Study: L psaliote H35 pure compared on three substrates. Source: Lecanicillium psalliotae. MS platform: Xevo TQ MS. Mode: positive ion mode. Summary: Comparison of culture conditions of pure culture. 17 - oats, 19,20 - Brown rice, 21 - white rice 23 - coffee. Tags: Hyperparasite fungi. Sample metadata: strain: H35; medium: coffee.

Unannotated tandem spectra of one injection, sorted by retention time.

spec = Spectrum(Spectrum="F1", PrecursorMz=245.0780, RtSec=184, ions=[(245.079, 100), (228.100, 16), (226.049, 11), (216.103, 10), (230.080, 10), (229.083, 9), (228.070, 8), (226.087, 8), (201.077, 7), (217.081, 7), (204.101, 7), (230.051, 6), (199.081, 6), (230.116, 6), (202.088, 6), (218.111, 5), (198.094, 5), (227.091, 5), (243.111, 5), (201.108, 5), (229.100, 5), (231.062, 5), (163.979, 5), (205.006, 5), (200.107, 5), (231.080, 4), (217.115, 4), (148.075, 4), (200.074, 4), (188.110, 4), (214.087, 4), (215.088, 4), (172.077, 4), (173.091, 4)])

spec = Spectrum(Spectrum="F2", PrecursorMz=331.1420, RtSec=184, ions=[(312.088, 100), (314.135, 71), (314.096, 63), (313.179, 61), (312.113, 58), (316.110, 52), (272.131, 49), (315.134, 47), (313.111, 47), (270.109, 42), (267.176, 41), (295.170, 39), (313.089, 37), (312.128, 37), (315.084, 36), (316.134, 35), (307.124, 33), (314.154, 31), (316.160, 31), (230.114, 31), (244.100, 30), (312.160, 30), (304.137, 30), (204.103, 30), (313.132, 28), (175.120, 28), (286.112, 27), (313.152, 26), (256.092, 25), (290.105, 25)])

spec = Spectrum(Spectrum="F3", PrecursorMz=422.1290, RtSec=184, ions=[(404.146, 100), (406.171, 91), (405.144, 76), (406.139, 56), (404.118, 48), (407.143, 43), (407.167, 42), (403.157, 36), (406.112, 32), (408.169, 31), (407.116, 28), (361.159, 26), (379.170, 25), (363.125, 24), (380.186, 24), (312.118, 23), (406.090, 22), (407.195, 21), (382.138, 21), (405.181, 21), (380.142, 21), (378.176, 20), (390.141, 20), (405.111, 19), (187.082, 19), (403.132, 19), (381.151, 19), (380.165, 18), (364.119, 18), (405.196, 18)])

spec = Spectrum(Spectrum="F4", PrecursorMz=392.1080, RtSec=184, ions=[(392.107, 100), (376.160, 49), (375.135, 32), (374.129, 32), (378.137, 31), (258.078, 30), (376.114, 28), (375.173, 28), (377.148, 28), (377.174, 24), (373.138, 23), (350.116, 22), (348.125, 20), (353.140, 20), (377.124, 19), (256.096, 18), (374.100, 18), (375.096, 18), (373.157, 17), (188.068, 17), (374.165, 17), (359.142, 17), (349.122, 15), (373.184, 15), (376.133, 14), (286.106, 14), (378.172, 14), (377.103, 13), (333.124, 13), (374.192, 13), (259.114, 12), (363.145, 12)])

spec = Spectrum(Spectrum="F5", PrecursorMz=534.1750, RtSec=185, ions=[(534.176, 100), (517.185, 28), (515.195, 28), (518.196, 21), (519.181, 18), (518.233, 17), (516.146, 17), (505.191, 12), (516.170, 10), (517.218, 10), (516.198, 8), (518.132, 8), (516.220, 8), (477.158, 8), (473.166, 8), (519.127, 8), (278.145, 8), (519.213, 7), (499.221, 7), (163.040, 7), (489.179, 7), (488.197, 7), (508.154, 7), (517.251, 7), (477.206, 7), (401.114, 7), (472.234, 7), (492.190, 6), (518.082, 6), (433.139, 6)])

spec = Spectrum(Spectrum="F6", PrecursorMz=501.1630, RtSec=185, ions=[(501.160, 100), (486.153, 29), (484.192, 26), (482.184, 26), (485.199, 22), (484.154, 21), (483.203, 19), (485.152, 18), (483.172, 17), (486.199, 14), (396.152, 12), (364.117, 12), (482.136, 12), (483.114, 11), (485.227, 11), (326.102, 11), (163.040, 10), (365.110, 10), (390.158, 10), (486.236, 9), (459.156, 9), (458.128, 9), (456.188, 9), (472.146, 9), (308.092, 8), (422.125, 8), (310.115, 7), (457.118, 7), (472.206, 7), (484.125, 7), (419.158, 7), (487.204, 7)])

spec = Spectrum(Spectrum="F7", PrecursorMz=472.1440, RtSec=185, ions=[(472.141, 100), (454.189, 57), (455.192, 38), (456.168, 37), (456.203, 36), (454.142, 25), (456.137, 21), (457.207, 20), (457.177, 20), (455.160, 17), (456.112, 17), (453.162, 17), (299.137, 16), (298.069, 15), (430.139, 13), (174.092, 13), (429.145, 12), (455.125, 12), (363.127, 12), (457.122, 12), (300.129, 12), (429.188, 12), (412.145, 12), (440.136, 11), (426.200, 11), (412.201, 11), (177.055, 10), (430.160, 10), (428.231, 10)])

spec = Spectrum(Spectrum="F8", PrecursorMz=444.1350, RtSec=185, ions=[(444.139, 100), (428.165, 50), (426.159, 48), (429.141, 43), (426.194, 39), (425.162, 38), (429.196, 33), (427.143, 33), (425.128, 28), (427.167, 28), (386.159, 27), (386.126, 26), (399.114, 25), (270.076, 25), (285.126, 24), (254.083, 23), (312.128, 23), (428.109, 22), (429.171, 22), (427.189, 21), (416.155, 19), (284.101, 18), (270.109, 18), (426.136, 17), (402.169, 17), (428.136, 17), (427.090, 17), (426.117, 15), (406.122, 15)])

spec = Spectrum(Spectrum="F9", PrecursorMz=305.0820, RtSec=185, ions=[(288.118, 100), (244.095, 95), (286.109, 82), (218.118, 72), (288.094, 65), (169.078, 63), (264.103, 60), (289.114, 55), (289.139, 54), (290.103, 52), (260.133, 49), (290.119, 48), (262.106, 48), (247.108, 44), (231.060, 42), (289.067, 41), (260.085, 40), (287.130, 40), (183.062, 40), (279.111, 39), (248.095, 39), (263.079, 39), (286.087, 37), (252.107, 37), (277.111, 36), (287.093, 36), (261.054, 35), (221.128, 34), (246.115, 34)])

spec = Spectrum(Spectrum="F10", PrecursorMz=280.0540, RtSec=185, ions=[(201.045, 100), (252.101, 17), (264.098, 16), (265.088, 13), (202.048, 12), (265.047, 9), (280.055, 8), (266.084, 7), (175.074, 7), (239.082, 7), (262.090, 7), (254.084, 7), (253.089, 6), (238.082, 6), (235.144, 6), (251.111, 6), (256.096, 6), (240.100, 6), (267.090, 5), (253.109, 5), (266.113, 5), (254.133, 5), (255.066, 4)])

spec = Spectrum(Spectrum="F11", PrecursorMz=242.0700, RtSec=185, ions=[(214.086, 100), (200.072, 84), (226.049, 82), (224.071, 76), (215.071, 59), (213.085, 58), (198.089, 55), (202.086, 55), (216.099, 54), (226.091, 54), (199.078, 44), (227.099, 41), (226.077, 37), (216.067, 36), (223.083, 36), (227.067, 32), (160.076, 31), (184.079, 31), (225.095, 30), (201.055, 30), (197.068, 29), (175.092, 28), (228.098, 28), (186.093, 27), (217.101, 27), (201.082, 27), (225.072, 27), (187.070, 27), (199.095, 26), (188.108, 25), (228.083, 25), (188.072, 25), (214.117, 24), (161.074, 24), (215.082, 24)])

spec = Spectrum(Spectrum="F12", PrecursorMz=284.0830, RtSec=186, ions=[(244.060, 100), (256.098, 81), (240.100, 78), (268.103, 71), (269.093, 57), (270.112, 57), (266.084, 56), (266.117, 53), (242.084, 51), (226.085, 51), (244.099, 49), (227.091, 42), (243.110, 40), (267.069, 40), (265.093, 39), (213.090, 39), (255.107, 37), (214.090, 37), (255.071, 36), (238.091, 34), (257.099, 33), (269.120, 33), (242.119, 32), (256.136, 32), (268.055, 32), (228.069, 31), (268.077, 31), (267.104, 29), (216.061, 29)])

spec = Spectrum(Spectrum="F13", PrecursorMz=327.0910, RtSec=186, ions=[(310.112, 100), (312.125, 92), (268.096, 66), (308.127, 50), (311.100, 48), (270.117, 44), (284.127, 44), (202.085, 39), (310.142, 36), (284.094, 34), (147.092, 33), (285.126, 31), (190.087, 30), (281.095, 29), (286.104, 29), (282.114, 29), (283.095, 28), (310.075, 28), (298.110, 27), (296.088, 26), (311.144, 26), (312.089, 26), (285.099, 26), (309.123, 24), (244.097, 23), (266.129, 23), (241.100, 23), (270.075, 22), (280.109, 22), (309.098, 22), (287.146, 19), (312.157, 19)])

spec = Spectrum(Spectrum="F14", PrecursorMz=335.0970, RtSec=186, ions=[(335.095, 100), (320.128, 37), (318.111, 33), (176.107, 28), (294.117, 26), (320.096, 24), (316.125, 23), (319.104, 21), (296.090, 20), (316.103, 18), (291.111, 17), (318.074, 16), (292.078, 16), (310.106, 15), (163.039, 15), (177.107, 14), (292.102, 14), (295.124, 12), (309.113, 12), (319.084, 12), (297.073, 12), (308.088, 12), (306.113, 11), (306.094, 11), (288.132, 11), (317.157, 11)])

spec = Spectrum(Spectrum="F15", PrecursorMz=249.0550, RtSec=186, ions=[(233.126, 100), (233.083, 93), (232.089, 91), (234.091, 80), (230.078, 72), (223.098, 64), (231.066, 63), (233.047, 61), (207.081, 58), (231.081, 57), (225.086, 47), (220.100, 45), (224.105, 44), (234.061, 44), (231.111, 43), (205.089, 43), (223.077, 43), (190.085, 41), (206.090, 41), (210.090, 38), (221.096, 37), (230.048, 36), (208.083, 36), (188.070, 35), (234.114, 34)])

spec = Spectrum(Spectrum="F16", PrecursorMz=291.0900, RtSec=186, ions=[(291.091, 100), (149.108, 69), (274.097, 65), (272.127, 59), (272.092, 42), (273.121, 36), (275.093, 31), (264.108, 26), (266.123, 25), (263.089, 25), (263.112, 24), (248.122, 22), (274.139, 21), (235.113, 20), (246.116, 20), (230.119, 19), (273.089, 19), (265.127, 19), (233.100, 17), (232.106, 17), (264.154, 17), (251.082, 16), (250.074, 16), (275.120, 16), (262.086, 16), (150.107, 15)])

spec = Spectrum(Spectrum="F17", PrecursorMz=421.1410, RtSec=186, ions=[(421.135, 100), (402.142, 43), (404.160, 39), (406.159, 36), (405.143, 34), (405.165, 32), (406.127, 31), (246.110, 26), (403.170, 24), (404.132, 22), (376.160, 21), (404.186, 20), (389.164, 18), (362.097, 17), (388.121, 17), (406.189, 16), (405.119, 15), (380.138, 14), (363.131, 14), (402.175, 14), (377.157, 13), (390.129, 13), (403.134, 13), (392.146, 13), (378.167, 13), (375.146, 13), (392.168, 12), (379.165, 12), (285.131, 11), (378.141, 11)])

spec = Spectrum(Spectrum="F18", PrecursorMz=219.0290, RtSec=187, ions=[(192.100, 100), (201.065, 76), (173.072, 67), (200.071, 47), (203.073, 47), (193.103, 45), (204.070, 44), (203.083, 42), (202.084, 41), (201.047, 40), (190.084, 39), (191.069, 36), (190.119, 30), (141.011, 28), (174.054, 26), (203.038, 25), (175.063, 23), (181.081, 23), (192.063, 22), (175.087, 21), (202.050, 21), (164.104, 21), (173.060, 21), (202.065, 20), (180.088, 19), (174.078, 18), (176.105, 18), (203.056, 18), (145.078, 17), (172.077, 17)])

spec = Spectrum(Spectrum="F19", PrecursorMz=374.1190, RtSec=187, ions=[(374.123, 100), (356.147, 50), (357.143, 34), (359.159, 33), (358.160, 30), (348.186, 27), (314.109, 19), (358.135, 18), (356.097, 18), (355.204, 17), (357.086, 17), (355.131, 16), (358.110, 16), (359.126, 16), (355.167, 15), (330.179, 15), (316.117, 15), (358.180, 14), (356.120, 14), (315.140, 13), (357.113, 12), (355.082, 11), (359.202, 11), (360.102, 11), (331.129, 11), (341.113, 10), (270.112, 10), (281.132, 10)])

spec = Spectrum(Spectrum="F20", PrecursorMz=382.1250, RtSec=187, ions=[(382.127, 100), (366.130, 23), (364.121, 22), (366.167, 13), (338.139, 11), (367.164, 11), (367.130, 11), (364.156, 10), (365.099, 9), (363.131, 9), (324.130, 9), (366.099, 8), (365.156, 8), (339.137, 7), (368.148, 7), (340.120, 6), (340.146, 6), (338.106, 6), (363.168, 6), (368.108, 5), (326.105, 5), (335.123, 5), (354.168, 4), (354.140, 4), (322.115, 4), (366.201, 4), (351.137, 4), (277.083, 4), (285.093, 4), (342.135, 4), (365.118, 4), (352.125, 4)])

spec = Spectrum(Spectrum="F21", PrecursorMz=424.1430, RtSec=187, ions=[(408.146, 100), (405.179, 74), (407.169, 44), (409.139, 44), (406.131, 40), (366.138, 39), (410.151, 37), (405.143, 35), (408.109, 34), (382.164, 33), (406.185, 31), (364.152, 31), (264.124, 30), (407.145, 30), (409.163, 30), (408.202, 29), (406.158, 27), (382.119, 25), (406.212, 24), (379.124, 24), (385.132, 23), (381.146, 22), (405.107, 21), (352.120, 20), (379.152, 20), (348.147, 18), (365.154, 17), (384.114, 17), (406.089, 16), (364.104, 16), (263.110, 16)])

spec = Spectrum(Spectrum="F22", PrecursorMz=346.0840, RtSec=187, ions=[(330.130, 100), (328.150, 91), (331.167, 78), (331.108, 56), (329.147, 53), (303.173, 42), (286.105, 38), (329.117, 35), (328.109, 33), (332.142, 33), (285.120, 32), (327.136, 32), (286.137, 31), (327.115, 29), (331.137, 29), (281.154, 28), (303.098, 27), (332.092, 26), (306.118, 25), (317.122, 24), (330.104, 24), (304.081, 23), (300.126, 22), (301.122, 21), (329.091, 21)])

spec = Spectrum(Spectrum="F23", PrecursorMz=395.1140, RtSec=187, ions=[(380.146, 100), (378.129, 98), (223.061, 76), (376.120, 66), (377.154, 63), (379.162, 52), (352.155, 42), (378.174, 39), (376.156, 39), (356.104, 35), (379.123, 33), (336.151, 30), (364.118, 28), (353.157, 28), (350.135, 25), (377.122, 23), (224.063, 22), (379.199, 22), (354.136, 21), (381.150, 21), (337.108, 20), (334.107, 20), (378.093, 18), (353.108, 18), (334.149, 18), (380.103, 18), (335.094, 18), (352.118, 18), (338.138, 17), (366.135, 17), (335.117, 17), (265.069, 17)])

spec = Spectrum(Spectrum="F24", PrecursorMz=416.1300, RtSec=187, ions=[(416.125, 100), (400.248, 48), (401.149, 31), (400.140, 30), (399.156, 27), (375.112, 26), (377.106, 19), (398.175, 18), (397.142, 17), (356.155, 16), (401.253, 15), (374.122, 14), (372.251, 14), (398.133, 14), (398.111, 12), (398.210, 12), (397.179, 11), (399.190, 11), (371.122, 11), (387.152, 10), (400.167, 10), (372.138, 10), (399.122, 10), (400.191, 9), (373.143, 9), (398.155, 9), (340.117, 9), (370.172, 9)])

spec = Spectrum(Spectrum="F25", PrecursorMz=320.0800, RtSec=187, ions=[(304.104, 100), (306.106, 98), (305.099, 97), (279.096, 83), (303.095, 82), (303.126, 67), (304.134, 60), (302.141, 59), (277.092, 58), (302.092, 55), (281.099, 54), (163.040, 51), (218.115, 49), (280.085, 49), (295.091, 49), (305.124, 47), (280.114, 45), (301.119, 44), (295.116, 43), (292.094, 42), (302.119, 41), (236.983, 40), (301.087, 40), (254.081, 38), (294.110, 37), (276.114, 36), (176.108, 36), (306.088, 34), (282.074, 34), (275.128, 33), (293.100, 33), (296.121, 32)])

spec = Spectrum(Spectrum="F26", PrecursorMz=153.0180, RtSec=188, ions=[(151.053, 100), (127.055, 38)])

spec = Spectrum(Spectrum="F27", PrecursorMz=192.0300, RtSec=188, ions=[(138.066, 100), (151.054, 61), (165.068, 15), (150.046, 11), (152.057, 10), (110.069, 9), (169.068, 6), (190.073, 5), (139.068, 5), (178.081, 5), (175.044, 3), (192.032, 3), (166.062, 3), (164.056, 3), (149.058, 3), (167.083, 3), (179.084, 2), (168.078, 2), (180.067, 2), (153.065, 2)])

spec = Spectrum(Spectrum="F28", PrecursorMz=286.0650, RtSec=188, ions=[(286.069, 100), (239.180, 94), (270.113, 39), (270.074, 38), (271.106, 37), (268.098, 35), (229.123, 28), (244.098, 28), (243.108, 27), (269.099, 24), (258.112, 23), (243.072, 23), (257.126, 23), (197.133, 21), (245.096, 21), (271.145, 21), (183.117, 21), (242.119, 20), (240.184, 19), (269.077, 19), (272.127, 18), (226.100, 17), (268.136, 17), (226.080, 16), (268.080, 16), (230.082, 16), (243.143, 16), (245.132, 16)])

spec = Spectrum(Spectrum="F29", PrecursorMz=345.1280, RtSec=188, ions=[(281.154, 100), (327.160, 77), (326.138, 62), (328.157, 54), (147.045, 53), (161.061, 52), (299.146, 49), (326.106, 43), (255.138, 39), (329.101, 39), (300.121, 37), (309.147, 36), (329.121, 33), (330.100, 32), (329.145, 31), (291.130, 31), (235.114, 28), (327.101, 27), (253.125, 27), (237.128, 26), (242.084, 26), (286.112, 26), (328.106, 25), (205.047, 25), (327.133, 24), (239.136, 24), (328.124, 24), (302.128, 24), (330.137, 23), (303.104, 23), (263.141, 23), (306.113, 22)])

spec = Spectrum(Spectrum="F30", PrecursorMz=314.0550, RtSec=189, ions=[(298.105, 100), (299.100, 89), (296.125, 88), (297.084, 68), (268.097, 66), (296.098, 63), (256.103, 61), (272.094, 49), (296.081, 46), (269.087, 46), (286.108, 44), (270.112, 43), (299.144, 43), (271.089, 40), (314.058, 38), (297.141, 38), (271.113, 36), (257.078, 35), (287.082, 33), (295.097, 33), (299.125, 31), (202.089, 30), (298.067, 29), (269.129, 28), (255.109, 27)])

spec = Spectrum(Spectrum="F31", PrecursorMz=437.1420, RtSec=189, ions=[(422.156, 100), (420.145, 95), (421.141, 79), (418.167, 50), (420.189, 48), (421.185, 41), (422.200, 40), (376.160, 40), (419.157, 38), (422.125, 34), (419.180, 32), (394.154, 30), (420.106, 26), (379.138, 26), (390.136, 26), (419.130, 25), (422.102, 24), (378.119, 24), (349.116, 24), (290.103, 24), (392.137, 22), (391.127, 21), (419.108, 20), (391.167, 19), (418.130, 18), (408.139, 17), (423.165, 17), (404.145, 17), (244.094, 17), (393.186, 17), (326.137, 16)])

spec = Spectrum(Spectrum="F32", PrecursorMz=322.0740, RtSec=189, ions=[(306.113, 100), (281.127, 79), (306.078, 77), (307.094, 69), (307.129, 69), (296.129, 65), (304.100, 59), (282.073, 56), (295.102, 53), (264.095, 50), (280.101, 50), (308.134, 49), (308.116, 49), (284.089, 47), (266.085, 47), (306.152, 45), (305.122, 45), (279.117, 44), (189.104, 42), (308.081, 41), (277.091, 38), (218.121, 38), (294.114, 37), (256.095, 37), (213.108, 36), (305.091, 36), (265.093, 35), (284.121, 35), (293.139, 35), (293.088, 34), (308.100, 34), (280.123, 34)])

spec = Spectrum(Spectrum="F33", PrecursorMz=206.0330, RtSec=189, ions=[(164.062, 100), (178.082, 52), (166.058, 42), (188.069, 39), (165.061, 31), (191.083, 31), (190.088, 26), (189.071, 24), (204.075, 21), (177.085, 21), (167.072, 19), (178.065, 18), (192.092, 17), (180.079, 16), (191.067, 16), (179.070, 15), (117.070, 15), (177.100, 15), (177.071, 15), (181.056, 14), (187.050, 14), (178.047, 14), (163.077, 13), (178.093, 13), (194.057, 13), (189.059, 13), (166.075, 13), (181.071, 12), (189.017, 12), (177.052, 12), (181.101, 12), (179.087, 11), (166.085, 11)])

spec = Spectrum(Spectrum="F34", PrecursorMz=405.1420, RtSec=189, ions=[(358.239, 100), (405.138, 88), (261.122, 27), (390.131, 27), (388.126, 24), (389.154, 18), (359.232, 17), (204.102, 15), (359.250, 13), (387.128, 12), (389.115, 11), (388.165, 11), (265.110, 10), (289.118, 9), (386.127, 9), (386.147, 9), (386.170, 9), (362.158, 9), (344.128, 9), (388.182, 9), (363.125, 8), (390.183, 8), (362.133, 8), (376.161, 8), (271.110, 8), (390.163, 7), (247.181, 7), (372.118, 7), (387.157, 7), (391.154, 7), (386.107, 7), (297.129, 6), (360.158, 6)])

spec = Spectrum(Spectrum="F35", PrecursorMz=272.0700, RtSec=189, ions=[(256.060, 100), (256.094, 77), (254.080, 63), (230.083, 44), (254.115, 43), (227.074, 32), (229.087, 31), (253.103, 30), (256.134, 28), (214.087, 28), (258.103, 27), (244.100, 26), (228.104, 25), (232.097, 24), (212.076, 24), (242.119, 23), (202.087, 23), (215.082, 22), (213.101, 22), (188.072, 21), (226.084, 21), (257.099, 20), (215.112, 20), (137.064, 19), (201.072, 19), (197.070, 19), (243.088, 18), (257.052, 18), (243.112, 18)])

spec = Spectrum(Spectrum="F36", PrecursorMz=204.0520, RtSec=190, ions=[(188.072, 100), (164.066, 87), (176.107, 51), (117.072, 46), (186.092, 42), (178.086, 39), (165.063, 38), (189.075, 37), (145.067, 33), (146.063, 31), (175.070, 31), (176.070, 27), (161.084, 27), (162.055, 25), (188.033, 24), (179.086, 24), (177.081, 24), (151.075, 22), (163.079, 22), (122.060, 22), (185.057, 21), (160.073, 21), (186.056, 19), (175.082, 18), (163.066, 18), (161.107, 18), (189.057, 16)])

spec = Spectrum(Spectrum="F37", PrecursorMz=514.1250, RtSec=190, ions=[(177.055, 100), (163.039, 74), (145.028, 73), (319.080, 45), (178.058, 15), (333.096, 13), (117.033, 13), (135.044, 12), (320.085, 10), (146.032, 8), (164.043, 7), (334.101, 4), (496.182, 4), (497.179, 3), (498.169, 3), (149.058, 3), (497.146, 2), (89.039, 2), (496.211, 2), (495.189, 2), (495.150, 2)])

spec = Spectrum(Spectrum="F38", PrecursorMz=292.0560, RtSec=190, ions=[(292.060, 100), (277.091, 73), (275.122, 61), (250.090, 45), (254.080, 44), (273.122, 42), (278.095, 40), (274.101, 39), (252.111, 38), (248.078, 36), (274.068, 35), (249.091, 34), (275.149, 34), (276.127, 34), (263.068, 34), (279.096, 33), (264.104, 33), (249.130, 33), (263.114, 31), (278.124, 30), (277.067, 29), (267.101, 29), (265.095, 28), (149.108, 27), (267.118, 27), (251.107, 27), (235.121, 26)])

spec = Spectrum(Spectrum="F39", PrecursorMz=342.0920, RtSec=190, ions=[(342.094, 100), (324.125, 58), (326.136, 48), (327.149, 46), (325.107, 32), (324.157, 29), (297.127, 27), (282.117, 26), (326.098, 22), (323.136, 21), (283.107, 21), (325.136, 20), (325.163, 19), (229.086, 19), (324.087, 18), (326.176, 18), (284.092, 17), (312.121, 17), (298.106, 17), (284.126, 16), (327.102, 16), (300.120, 15), (323.107, 15), (313.143, 15), (326.073, 14), (299.147, 13), (296.125, 13), (285.083, 13), (285.137, 13), (256.098, 13)])

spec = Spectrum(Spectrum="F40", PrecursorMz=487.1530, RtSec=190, ions=[(470.177, 100), (472.140, 65), (469.165, 55), (472.208, 43), (468.149, 42), (471.190, 41), (471.163, 40), (468.178, 36), (471.125, 34), (444.146, 30), (469.214, 30), (447.111, 29), (471.245, 26), (428.141, 26), (470.214, 24), (310.141, 23), (392.129, 22), (472.178, 22), (312.136, 21), (443.146, 21), (456.169, 20), (445.130, 20), (330.108, 19), (166.087, 19), (458.155, 19), (469.120, 19), (459.182, 19), (440.189, 18)])
